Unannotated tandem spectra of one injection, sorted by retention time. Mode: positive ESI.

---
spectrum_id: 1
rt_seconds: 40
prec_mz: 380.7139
mz_values: [252.0723, 162.0767, 234.0612, 188.0566, 192.0509, 136.0612, 206.0665, 145.0962, 253.0762, 173.0912]
intensity_values: [100, 24, 17, 16, 16, 14, 12, 6, 4, 4]

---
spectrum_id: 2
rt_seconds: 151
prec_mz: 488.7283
mz_values: [120.0807, 255.1454, 343.2090, 458.2363, 177.1016, 121.0838, 175.1187, 288.0827, 272.1717, 276.1346, 173.0563, 191.1180, 256.1472, 129.0653, 344.2108, 158.0920, 205.0968, 326.1822, 244.0927, 359.1197, 140.0806]
intensity_values: [100, 29, 24, 13, 13, 12, 11, 10, 9, 7, 5, 5, 5, 5, 4, 4, 4, 4, 4, 4, 3]

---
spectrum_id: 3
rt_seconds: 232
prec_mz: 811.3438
mz_values: [658.2816, 658.7833, 659.2838, 199.1805, 486.2562, 302.1495, 585.3259, 155.0799, 468.2439, 229.1536, 659.7840, 462.2672, 86.0972, 355.1595, 227.1765, 423.2319, 373.1721, 652.3049, 120.0814, 586.3259, 415.2170, 316.1513, 660.2863, 599.2969, 780.3569, 387.1858, 415.1856, 187.1455]
intensity_values: [100, 76, 49, 24, 23, 19, 18, 17, 16, 13, 11, 11, 10, 10, 9, 9, 8, 8, 8, 8, 6, 6, 6, 5, 5, 5, 5, 4]

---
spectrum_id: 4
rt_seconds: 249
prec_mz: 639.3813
mz_values: [183.1494, 369.2500, 211.1441, 421.2798, 308.1965, 86.0978, 369.7508, 370.2446, 486.1808, 428.2163, 239.1487, 393.2869, 324.2309, 570.2447, 474.3177, 599.2657, 534.3642, 229.1547, 270.1066, 430.2999, 70.0661, 240.1344, 317.2178, 309.2040, 195.1103, 339.1279, 352.2356, 419.2129]
intensity_values: [100, 95, 85, 71, 64, 62, 55, 49, 48, 35, 35, 35, 31, 31, 30, 29, 29, 26, 25, 24, 24, 24, 23, 22, 22, 21, 20, 19]

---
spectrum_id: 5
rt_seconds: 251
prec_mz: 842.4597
mz_values: [750.3992, 485.3091, 750.8972, 314.1713, 570.3581, 217.1338, 185.1289, 157.1321, 226.1196, 245.1279, 751.3975, 626.3502, 374.2085, 527.2795, 584.3746, 486.3056, 571.3743, 598.3588, 129.1008, 842.4539, 487.2877, 431.2068, 513.2683, 211.1428, 282.1822, 260.1981, 201.0866, 261.1576]
intensity_values: [100, 99, 83, 66, 58, 51, 45, 38, 37, 36, 35, 29, 27, 25, 24, 23, 19, 18, 17, 17, 17, 17, 16, 15, 15, 14, 14, 14]

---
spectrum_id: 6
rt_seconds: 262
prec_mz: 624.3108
mz_values: [622.0295, 540.0063, 477.9895, 558.0170]
intensity_values: [100, 11, 4, 4]

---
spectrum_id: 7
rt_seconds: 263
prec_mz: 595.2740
mz_values: [572.2569, 573.2594, 554.2474, 574.2595, 555.2526]
intensity_values: [100, 29, 13, 10, 4]

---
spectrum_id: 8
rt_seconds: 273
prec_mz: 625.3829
mz_values: [622.0292, 623.0320, 540.0063, 477.9898, 558.0169]
intensity_values: [100, 25, 12, 5, 4]

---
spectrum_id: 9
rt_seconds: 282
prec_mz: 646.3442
mz_values: [215.1393, 86.0977, 216.1416, 260.1039, 405.1773, 258.1111, 573.2722, 104.0523, 444.2300, 120.0806, 277.1181, 169.1318, 70.0654, 536.2139, 389.1492, 331.1432, 388.1474, 316.1688, 501.2387, 644.0113, 607.2463, 279.1135]
intensity_values: [100, 11, 11, 7, 6, 6, 6, 5, 5, 5, 5, 4, 4, 4, 4, 4, 4, 4, 3, 3, 3, 3]

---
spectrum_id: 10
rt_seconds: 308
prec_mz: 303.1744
mz_values: [200.1474, 142.1577, 116.0158, 154.1602, 116.0537, 166.1593, 201.1517, 144.0115, 183.1221, 87.0271, 286.1479, 140.1420, 143.1611, 99.0305, 303.1718, 130.0507, 274.2137, 157.1003, 107.0847, 202.1405, 86.9959, 112.0389, 81.0709]
intensity_values: [100, 36, 26, 24, 22, 15, 14, 10, 10, 9, 7, 7, 6, 5, 5, 5, 5, 4, 4, 4, 4, 3, 3]

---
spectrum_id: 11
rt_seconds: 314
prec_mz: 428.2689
mz_values: [355.2632, 356.2666, 411.2214, 245.1535, 213.1633, 199.1483, 393.2098, 227.1793, 147.1164, 357.2691, 145.1011, 159.1168, 412.2233, 254.2032, 337.2501, 373.2741, 247.1680, 255.2093, 161.1324, 107.0849, 273.1842]
intensity_values: [100, 27, 18, 7, 7, 6, 5, 5, 5, 4, 4, 4, 4, 4, 4, 4, 3, 3, 3, 3, 3]

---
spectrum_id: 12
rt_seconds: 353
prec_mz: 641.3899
mz_values: [151.0747, 191.1049, 175.0763, 152.0774, 291.0856, 389.3069, 217.0883, 247.0992, 205.1223, 165.0903, 390.3103, 176.0825, 429.3380, 512.3538, 602.0218, 411.3206]
intensity_values: [100, 15, 14, 12, 9, 9, 8, 7, 5, 5, 4, 4, 4, 4, 3, 3]

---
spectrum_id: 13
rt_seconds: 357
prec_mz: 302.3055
mz_values: [302.3079, 284.2940, 106.0858, 258.2782]
intensity_values: [100, 19, 11, 5]

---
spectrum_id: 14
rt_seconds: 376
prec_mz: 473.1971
mz_values: [337.2749, 473.1991, 306.2788, 155.0143, 337.2054, 246.9906, 121.1011, 149.1314, 228.9757, 109.1026, 263.2337, 423.1761, 81.0690, 455.1898, 177.1627, 95.0851, 98.9832, 190.9625, 124.0152, 456.1874, 119.0844, 123.1137]
intensity_values: [100, 26, 24, 6, 6, 5, 5, 5, 5, 5, 5, 4, 4, 4, 4, 4, 4, 4, 4, 4, 4, 4]

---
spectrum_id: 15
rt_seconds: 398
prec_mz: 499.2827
mz_values: [459.2505, 475.2124, 339.2908, 313.2743, 460.2502, 467.2975, 476.2202, 195.0013, 308.9442, 441.2392, 154.9417, 192.9569, 314.2764, 190.9619, 246.9853, 449.1978, 379.2832, 340.2911, 339.2233, 364.9713, 228.9769]
intensity_values: [100, 54, 46, 22, 20, 14, 12, 12, 10, 8, 6, 6, 5, 5, 5, 5, 5, 5, 5, 5, 4]

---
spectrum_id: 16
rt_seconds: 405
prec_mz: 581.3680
mz_values: [581.3678, 367.3358, 311.2341, 141.0191, 385.3431, 403.2857, 386.3495, 241.1944]
intensity_values: [100, 15, 9, 9, 8, 6, 5, 4]

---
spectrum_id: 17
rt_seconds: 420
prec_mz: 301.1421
mz_values: [136.9306, 154.9423, 172.9527, 190.9619, 228.9785, 210.9665, 246.9903, 192.9578, 118.9207, 88.0405, 213.9810, 229.9734, 198.9747, 121.1055, 223.9605, 95.0851, 156.9414, 208.9721, 299.3507]
intensity_values: [100, 92, 84, 62, 50, 31, 25, 16, 12, 12, 10, 6, 5, 5, 5, 4, 4, 4, 4]

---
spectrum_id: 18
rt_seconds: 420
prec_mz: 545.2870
mz_values: [341.3065, 461.2648, 477.2272, 207.9987, 342.3087, 495.2394, 195.0031, 443.2563, 462.2712, 478.2319, 496.2410, 173.0220, 120.9655, 88.0410, 308.9404, 382.9826, 326.9564, 172.9515, 228.9736, 534.2492, 381.2948, 364.9688, 459.2184, 155.0077, 136.9303, 354.2990, 439.2121, 290.9268]
intensity_values: [100, 86, 51, 26, 23, 23, 15, 15, 12, 11, 10, 9, 8, 8, 6, 6, 6, 6, 5, 5, 5, 5, 5, 5, 4, 4, 4, 4]

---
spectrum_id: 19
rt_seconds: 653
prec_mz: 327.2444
mz_values: [233.9000, 238.8780, 251.9099, 261.8950, 235.8957, 210.8833, 215.8892, 228.8935, 243.8869, 256.8898, 116.9708, 115.9644, 148.9621, 220.8696, 263.8894, 253.9086, 230.8863, 258.8850, 217.8842, 234.8988, 117.9600, 192.8735, 279.9049, 240.8712, 150.9572, 212.8790, 133.9742, 246.9042]
intensity_values: [100, 59, 49, 42, 40, 39, 38, 38, 35, 34, 27, 27, 26, 25, 22, 22, 22, 20, 19, 18, 18, 18, 16, 15, 15, 15, 15, 14]

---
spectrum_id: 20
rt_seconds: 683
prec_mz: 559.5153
mz_values: [559.5143, 559.3815]
intensity_values: [100, 4]

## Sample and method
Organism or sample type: Mus musculus
Acquired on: impact
Method: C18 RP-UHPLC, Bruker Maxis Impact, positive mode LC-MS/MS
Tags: GNPS, Metabolomics, mus musculus
